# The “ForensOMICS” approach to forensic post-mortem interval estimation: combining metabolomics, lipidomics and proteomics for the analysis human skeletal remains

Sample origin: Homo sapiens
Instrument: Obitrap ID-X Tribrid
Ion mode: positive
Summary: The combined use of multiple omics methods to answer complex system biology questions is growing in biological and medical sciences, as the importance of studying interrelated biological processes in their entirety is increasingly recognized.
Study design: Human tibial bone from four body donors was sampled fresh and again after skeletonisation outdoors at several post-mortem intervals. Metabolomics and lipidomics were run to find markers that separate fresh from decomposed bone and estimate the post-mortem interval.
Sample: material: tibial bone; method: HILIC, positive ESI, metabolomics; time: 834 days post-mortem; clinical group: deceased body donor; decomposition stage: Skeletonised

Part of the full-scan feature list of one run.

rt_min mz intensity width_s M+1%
4.20 583.4082 8.5e4 11 -
4.20 240.1333 7.7e4 3 -
4.20 393.1877 7.4e4 5 -
4.20 415.1692 6.9e4 6 -
4.20 172.0396 6.9e4 4 -
4.20 385.2075 6.8e4 10 -
4.20 358.2070 5.6e4 4 -
4.20 713.0074 5.6e4 20 -
4.20 627.0996 5.6e4 10 62
4.20 588.2666 5.6e4 5 -
4.20 946.1502 5.3e4 39 -
4.21 247.1069 7.5e4 5 -
4.23 158.1282 2.0e5 5 -
4.23 141.1017 7.3e4 7 -
4.23 161.1359 6.0e4 5 -
4.23 524.7069 5.6e4 16 -
4.24 777.5414 3.0e5 8 -
4.24 156.0762 2.5e5 6 -
4.24 669.3221 2.4e5 5 33
4.24 799.5543 2.3e5 7 -
4.24 351.1632 1.9e5 6 -
4.24 312.1543 1.9e5 6 -
4.24 513.8871 1.8e5 14 -
4.24 478.9737 1.7e5 2 -
4.24 533.7164 1.6e5 6 -
4.24 467.2600 1.6e5 4 -
4.24 378.1744 1.6e5 5 -
4.24 553.7231 1.5e5 4 -
4.24 491.8745 1.5e5 6 38
4.24 581.7008 1.5e5 5 61
4.24 329.1808 1.5e5 6 -
4.24 528.4043 1.5e5 11 -
4.24 477.3086 1.4e5 8 -
4.24 275.1016 1.4e5 6 -
4.24 489.2419 1.3e5 4 -
4.24 508.6587 1.3e5 6 -
4.24 539.3820 1.3e5 3 -
4.24 483.8769 1.3e5 5 -
4.24 640.5336 1.2e5 8 -
4.24 616.9579 1.2e5 5 -
